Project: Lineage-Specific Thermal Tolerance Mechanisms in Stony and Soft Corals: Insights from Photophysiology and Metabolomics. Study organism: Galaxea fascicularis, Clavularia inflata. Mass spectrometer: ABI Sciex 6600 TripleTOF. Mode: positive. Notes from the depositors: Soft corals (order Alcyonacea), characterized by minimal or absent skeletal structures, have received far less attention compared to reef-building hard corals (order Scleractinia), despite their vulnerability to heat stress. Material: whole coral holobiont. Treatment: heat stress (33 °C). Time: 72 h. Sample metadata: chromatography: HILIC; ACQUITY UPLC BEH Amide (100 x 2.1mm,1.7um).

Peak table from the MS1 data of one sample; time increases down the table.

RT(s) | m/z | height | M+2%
274 | 82.998 | 1.4e6 | -
274 | 338.968 | 1.3e6 | -
274 | 325.023 | 9.0e5 | -
274 | 480.979 | 8.3e5 | -
275 | 297.991 | 6.4e6 | -
275 | 104.101 | 5.2e6 | -
275 | 223.041 | 3.4e6 | -
275 | 322.990 | 3.1e6 | -
275 | 398.977 | 2.5e6 | -
275 | 440.003 | 2.3e6 | -
275 | 382.015 | 1.8e6 | -
275 | 184.045 | 1.7e6 | -
275 | 339.018 | 1.0e6 | -
275 | 401.009 | 1.0e6 | -
275 | 284.997 | 8.5e5 | -
275 | 198.977 | 8.3e5 | -
275 | 292.048 | 8.1e5 | -
275 | 358.999 | 7.9e5 | -
275 | 240.003 | 5.8e6 | -
275 | 265.052 | 5.5e6 | -
275 | 258.998 | 2.4e6 | -
275 | 200.026 | 2.2e6 | -
275 | 424.025 | 2.1e6 | 34
275 | 224.025 | 1.3e6 | -
275 | 397.993 | 8.3e5 | -
276 | 307.062 | 7.4e6 | -
276 | 266.036 | 5.7e6 | 30
276 | 323.040 | 4.7e6 | 16
276 | 242.036 | 4.3e6 | 32
276 | 382.999 | 2.8e6 | -
276 | 247.201 | 2.1e6 | -
276 | 340.988 | 2.0e6 | 39
276 | 266.053 | 1.8e6 | -
276 | 199.039 | 1.4e6 | -
276 | 414.955 | 1.0e6 | -
276 | 356.966 | 8.6e5 | -
276 | 165.060 | 8.3e5 | -
277 | 166.051 | 1.2e7 | -
277 | 281.030 | 2.9e6 | -
277 | 116.986 | 1.8e6 | -
277 | 465.001 | 1.1e6 | -
277 | 267.049 | 1.7e6 | -
277 | 340.004 | 8.6e5 | -
278 | 182.066 | 1.3e6 | -
278 | 441.005 | 8.9e5 | -
279 | 104.112 | 8.5e6 | -
279 | 105.104 | 4.4e6 | -
279 | 104.115 | 2.5e6 | -
279 | 143.995 | 2.1e6 | -
279 | 86.097 | 1.9e6 | -
279 | 152.071 | 9.6e5 | -
279 | 216.003 | 8.9e5 | -
279 | 179.005 | 1.1e7 | -
279 | 242.087 | 3.6e6 | 15
279 | 261.045 | 1.9e6 | -
279 | 263.196 | 1.7e6 | -
279 | 283.114 | 8.9e5 | -
280 | 104.103 | 7.4e6 | -
280 | 182.079 | 5.6e6 | -
280 | 166.055 | 2.9e6 | -
280 | 258.065 | 2.5e6 | -
280 | 160.090 | 2.4e6 | -
280 | 161.094 | 1.5e6 | -
280 | 143.038 | 1.5e6 | -
280 | 277.023 | 1.5e6 | -
280 | 198.053 | 1.2e6 | -
281 | 142.086 | 3.1e6 | -
281 | 98.096 | 1.2e6 | -
282 | 155.982 | 9.0e5 | -
285 | 104.112 | 4.6e6 | -
285 | 228.134 | 1.1e6 | -
285 | 104.115 | 8.3e5 | -
285 | 115.087 | 5.9e6 | -
285 | 128.071 | 1.5e6 | -
286 | 99.055 | 4.9e6 | -
287 | 126.077 | 5.6e6 | -
287 | 272.164 | 1.1e6 | -
287 | 162.076 | 7.0e6 | -
287 | 111.067 | 2.9e6 | -
287 | 125.071 | 1.6e6 | -
287 | 177.066 | 1.1e6 | -
287 | 131.129 | 1.1e6 | -
287 | 434.265 | 9.7e5 | -
288 | 83.060 | 7.2e6 | -
288 | 88.076 | 5.5e6 | -
288 | 122.071 | 3.9e6 | -
288 | 110.071 | 3.8e6 | -
288 | 204.123 | 2.8e6 | -
288 | 149.082 | 2.0e6 | -
288 | 177.077 | 1.4e6 | -
288 | 192.123 | 1.4e6 | -
288 | 102.066 | 8.5e5 | -
289 | 148.097 | 4.2e6 | -
289 | 97.076 | 3.9e6 | -
289 | 156.032 | 2.1e6 | -
289 | 159.121 | 1.1e6 | -
289 | 214.109 | 1.0e6 | -
289 | 169.061 | 9.5e5 | -
289 | 219.145 | 4.3e6 | -
289 | 102.055 | 1.7e6 | -
289 | 107.053 | 1.2e6 | -
290 | 218.150 | 1.7e6 | -
290 | 201.123 | 1.5e6 | -
291 | 190.107 | 6.9e6 | -
292 | 500.245 | 1.1e7 | 17
292 | 413.177 | 3.9e6 | -
292 | 402.260 | 3.5e6 | -
292 | 516.223 | 2.4e6 | -
293 | 357.142 | 9.8e6 | -
293 | 299.091 | 4.8e6 | -
293 | 429.155 | 2.1e6 | -
293 | 102.055 | 1.0e7 | -
293 | 409.715 | 9.7e6 | -
293 | 417.154 | 8.3e6 | -
293 | 283.114 | 8.2e6 | -
293 | 497.249 | 7.3e6 | -
293 | 560.266 | 5.0e6 | -
293 | 489.260 | 4.7e6 | -
293 | 659.344 | 3.7e6 | -
293 | 576.794 | 3.7e6 | -
293 | 887.484 | 2.1e6 | -
294 | 100.076 | 7.3e6 | -
294 | 417.705 | 5.8e6 | -
294 | 260.098 | 5.3e6 | -
294 | 251.625 | 4.3e6 | -
294 | 727.894 | 2.7e6 | -
295 | 333.202 | 1.1e7 | -
295 | 264.200 | 3.1e6 | -
295 | 112.076 | 2.3e6 | -
295 | 303.191 | 2.6e6 | -
296 | 355.183 | 2.3e6 | -
296 | 158.081 | 1.9e6 | -
297 | 400.076 | 1.3e6 | -
297 | 142.086 | 2.6e6 | -
298 | 290.219 | 4.4e6 | -
298 | 107.053 | 1.3e6 | -
299 | 160.200 | 2.5e6 | -
299 | 196.133 | 1.9e6 | -
299 | 218.150 | 1.7e6 | -
299 | 97.991 | 1.2e6 | -
299 | 156.113 | 6.1e6 | -
299 | 1074.114 | 2.2e6 | -
300 | 174.137 | 2.3e6 | -
300 | 113.107 | 1.8e6 | -
300 | 246.082 | 1.2e6 | -
300 | 199.098 | 1.1e6 | -
300 | 269.098 | 1.1e6 | -
300 | 110.060 | 8.7e5 | -
301 | 172.097 | 5.5e6 | -
301 | 228.072 | 4.8e6 | -
301 | 244.049 | 3.7e6 | -
301 | 84.056 | 2.7e6 | -
301 | 132.102 | 2.0e6 | -
301 | 141.006 | 1.2e6 | -
301 | 128.071 | 7.2e6 | -
301 | 97.076 | 4.7e6 | -
301 | 168.063 | 1.5e6 | -
302 | 318.116 | 1.3e7 | -
302 | 147.078 | 3.9e6 | -
302 | 306.166 | 1.9e6 | -
302 | 160.067 | 1.5e6 | -
302 | 279.218 | 1.3e6 | -
302 | 213.113 | 1.2e6 | -
302 | 334.089 | 8.9e5 | -
302 | 138.055 | 8.4e5 | -
303 | 277.089 | 1.0e7 | -
303 | 85.029 | 8.2e6 | -
303 | 325.131 | 5.5e6 | -
303 | 145.049 | 2.5e6 | -
303 | 190.108 | 2.1e6 | -
303 | 205.120 | 1.6e6 | -
303 | 324.239 | 1.2e6 | -
303 | 212.128 | 1.1e6 | -
303 | 282.120 | 1.1e6 | -
303 | 146.074 | 5.2e6 | -
303 | 361.161 | 2.1e6 | -
303 | 297.185 | 1.8e6 | -
303 | 160.130 | 9.9e5 | -
303 | 193.089 | 8.0e5 | -
304 | 197.165 | 1.3e7 | -
304 | 244.167 | 4.5e6 | -
304 | 192.079 | 2.3e6 | -
304 | 83.069 | 2.1e6 | -
304 | 250.054 | 2.0e6 | -
304 | 472.254 | 1.5e6 | -
304 | 159.124 | 1.4e6 | -
304 | 144.066 | 1.2e6 | -
304 | 274.103 | 4.7e6 | -
304 | 437.159 | 2.6e6 | -
304 | 504.154 | 1.1e6 | -
304 | 188.128 | 1.1e6 | -
304 | 166.097 | 9.7e5 | -
304 | 183.077 | 9.1e5 | -
304 | 273.144 | 8.1e5 | -
305 | 114.091 | 1.1e7 | -
305 | 130.086 | 7.6e6 | -
305 | 180.077 | 6.9e6 | -
305 | 126.077 | 6.6e6 | -
305 | 97.040 | 1.1e6 | -
306 | 276.155 | 3.7e6 | -
306 | 146.091 | 2.4e6 | -
306 | 84.081 | 1.8e6 | -
306 | 179.074 | 1.5e6 | -
306 | 136.062 | 1.3e6 | -
306 | 113.060 | 1.3e6 | -
307 | 88.076 | 1.3e7 | -
307 | 90.055 | 2.1e6 | -
307 | 112.087 | 1.7e6 | -
307 | 162.066 | 1.3e6 | -
307 | 100.087 | 1.3e6 | -
307 | 158.071 | 1.1e6 | -
307 | 214.144 | 1.1e6 | -
307 | 336.165 | 1.1e6 | -
307 | 140.082 | 9.6e5 | -
307 | 141.066 | 9.6e5 | -
307 | 216.098 | 9.4e5 | -
307 | 153.077 | 9.3e5 | -
307 | 301.139 | 9.8e6 | -
307 | 83.060 | 8.7e6 | -
307 | 126.077 | 7.7e6 | -
307 | 116.071 | 6.6e6 | -
307 | 204.105 | 5.6e6 | -
307 | 125.082 | 3.8e6 | -
307 | 149.082 | 2.8e6 | -
307 | 99.067 | 2.1e6 | -
307 | 206.139 | 2.0e6 | -
307 | 130.050 | 1.7e6 | -
307 | 244.129 | 1.4e6 | -
307 | 115.050 | 1.3e6 | -
307 | 73.076 | 1.3e6 | -
307 | 127.061 | 1.1e6 | -
307 | 96.081 | 9.1e5 | -
308 | 258.145 | 2.5e6 | -
308 | 200.093 | 1.7e6 | -
308 | 111.092 | 1.6e6 | -
308 | 164.082 | 1.1e6 | -
308 | 165.114 | 9.8e5 | -
308 | 201.114 | 9.5e5 | -
308 | 129.066 | 1.2e6 | -
308 | 297.991 | 8.8e5 | -
308 | 212.093 | 8.8e5 | -
309 | 87.044 | 7.9e6 | -
309 | 193.020 | 3.1e6 | -
309 | 333.213 | 1.6e6 | -
309 | 177.114 | 1.3e6 | -
309 | 150.103 | 1.1e6 | -
309 | 191.093 | 1.1e6 | -
309 | 282.014 | 1.0e6 | -
309 | 163.062 | 9.1e5 | -
310 | 104.071 | 8.8e6 | -
310 | 88.087 | 2.9e6 | -
310 | 197.992 | 1.7e6 | -
310 | 94.065 | 1.7e6 | -
310 | 214.108 | 1.3e6 | -
310 | 172.087 | 1.2e6 | -
310 | 101.095 | 1.1e6 | -
310 | 141.005 | 1.1e6 | -
310 | 86.060 | 7.9e6 | -
310 | 156.113 | 4.7e6 | -
310 | 245.149 | 3.8e6 | -
310 | 71.061 | 3.3e6 | -
310 | 161.082 | 2.6e6 | -
310 | 112.051 | 1.5e6 | -
310 | 71.060 | 1.3e6 | -
310 | 180.978 | 1.2e6 | -
310 | 146.980 | 1.0e6 | -
311 | 173.082 | 1.8e6 | -
311 | 165.088 | 1.5e6 | -
312 | 135.067 | 2.3e6 | -
312 | 247.004 | 1.5e6 | -
312 | 142.035 | 1.0e7 | -
312 | 289.139 | 5.5e6 | -
312 | 70.065 | 2.1e6 | -
312 | 186.077 | 1.4e6 | -
312 | 154.061 | 1.3e6 | -
312 | 160.082 | 1.2e6 | -
312 | 139.087 | 1.0e6 | -
313 | 143.082 | 1.0e7 | -
313 | 196.133 | 3.7e6 | -
313 | 120.102 | 2.6e6 | -
313 | 203.103 | 1.9e6 | -
313 | 126.066 | 1.4e6 | -
313 | 115.050 | 9.9e5 | -
313 | 96.081 | 8.9e5 | -
313 | 151.073 | 8.7e5 | -
314 | 110.071 | 5.0e6 | -
314 | 112.062 | 4.1e6 | -
314 | 111.067 | 4.0e6 | -
314 | 138.066 | 1.7e6 | -
314 | 159.067 | 1.3e6 | -
314 | 158.081 | 1.0e6 | -
314 | 204.106 | 8.3e5 | -
314 | 151.098 | 7.9e5 | -
314 | 99.055 | 5.8e6 | -
314 | 96.056 | 4.2e6 | -
314 | 84.056 | 4.1e6 | -
314 | 297.185 | 4.1e6 | -
314 | 177.066 | 1.5e6 | -
314 | 315.195 | 1.4e6 | -
314 | 404.993 | 1.2e6 | -
314 | 223.041 | 1.1e6 | -
314 | 75.055 | 1.0e6 | -
314 | 178.097 | 8.1e5 | -
315 | 118.086 | 7.6e6 | -
315 | 212.128 | 6.5e6 | -
315 | 165.058 | 5.8e6 | -
315 | 108.056 | 3.4e6 | -
315 | 240.003 | 1.3e6 | -
315 | 201.123 | 1.2e6 | -
315 | 103.087 | 1.2e6 | -
315 | 173.092 | 8.5e5 | -
316 | 160.104 | 7.1e6 | -
316 | 122.071 | 5.8e6 | -
316 | 178.107 | 4.2e6 | -
316 | 127.061 | 1.2e6 | -
316 | 165.077 | 9.9e5 | -
316 | 116.082 | 9.7e5 | -
316 | 170.118 | 9.1e5 | -
316 | 151.035 | 8.7e5 | -
316 | 204.087 | 8.5e5 | -
316 | 213.113 | 8.4e5 | -
316 | 104.109 | 8.2e5 | -
316 | 239.139 | 1.0e7 | -
316 | 125.071 | 6.6e6 | -
316 | 100.051 | 4.6e6 | -
316 | 84.081 | 2.5e6 | -
316 | 192.102 | 1.9e6 | -
316 | 322.990 | 1.8e6 | -
316 | 144.066 | 1.4e6 | -
316 | 160.114 | 1.2e6 | -
316 | 199.098 | 1.2e6 | -
316 | 262.981 | 1.2e6 | -
317 | 99.055 | 5.4e6 | -
317 | 225.123 | 4.6e6 | -
317 | 200.128 | 4.4e6 | -
317 | 108.056 | 3.5e6 | -
317 | 189.123 | 1.9e6 | -
317 | 256.154 | 1.8e6 | -
317 | 114.066 | 1.5e6 | -
317 | 158.071 | 1.1e6 | -
317 | 137.071 | 1.0e6 | -
317 | 130.061 | 9.3e5 | -
317 | 212.104 | 8.4e5 | -
318 | 186.089 | 8.0e6 | -
318 | 154.074 | 2.4e6 | -
318 | 218.150 | 2.3e6 | -
318 | 184.072 | 1.4e6 | -
318 | 141.102 | 1.3e6 | -
318 | 355.204 | 1.2e6 | -
318 | 163.073 | 9.4e5 | -
318 | 155.082 | 8.7e5 | -
318 | 141.077 | 8.1e5 | -
318 | 102.091 | 5.7e6 | -
318 | 163.110 | 4.5e6 | -
318 | 224.058 | 3.7e6 | -
318 | 140.082 | 1.6e6 | -
318 | 147.067 | 8.7e5 | -
319 | 146.072 | 9.5e6 | -
319 | 146.070 | 4.0e6 | -
319 | 184.095 | 1.7e6 | -
319 | 411.092 | 8.2e5 | -
320 | 198.053 | 4.5e6 | -
320 | 409.014 | 2.3e6 | -
320 | 329.058 | 2.3e6 | -
320 | 217.119 | 1.2e6 | -
320 | 609.165 | 1.1e6 | -
320 | 625.242 | 1.1e7 | 46
320 | 147.078 | 8.8e6 | -
320 | 502.149 | 6.9e6 | -
320 | 190.045 | 6.8e6 | -
320 | 329.102 | 5.5e6 | -
320 | 480.167 | 5.2e6 | -
320 | 230.082 | 4.9e6 | -
320 | 351.083 | 4.5e6 | -
320 | 228.054 | 4.4e6 | -
320 | 503.150 | 4.3e6 | -
320 | 641.220 | 4.0e6 | 23
320 | 341.168 | 3.8e6 | -
320 | 481.170 | 3.3e6 | -
320 | 663.201 | 3.1e6 | -
320 | 198.112 | 2.6e6 | -
320 | 208.100 | 1.8e6 | -
320 | 669.205 | 1.6e6 | -
320 | 512.123 | 1.5e6 | -
320 | 396.646 | 1.5e6 | -
320 | 488.159 | 1.2e6 | -
320 | 209.077 | 1.2e6 | -
320 | 201.113 | 1.1e6 | -
320 | 499.650 | 1.1e6 | -
320 | 189.113 | 1.1e6 | -
320 | 499.148 | 9.5e5 | -
320 | 329.171 | 9.2e5 | -
320 | 187.073 | 8.5e5 | -
320 | 230.140 | 8.3e5 | -
321 | 168.063 | 1.2e7 | -
321 | 474.176 | 8.6e6 | -
321 | 228.072 | 7.3e6 | 18
321 | 480.181 | 6.7e6 | -
321 | 647.224 | 6.7e6 | 36
321 | 496.144 | 4.3e6 | -
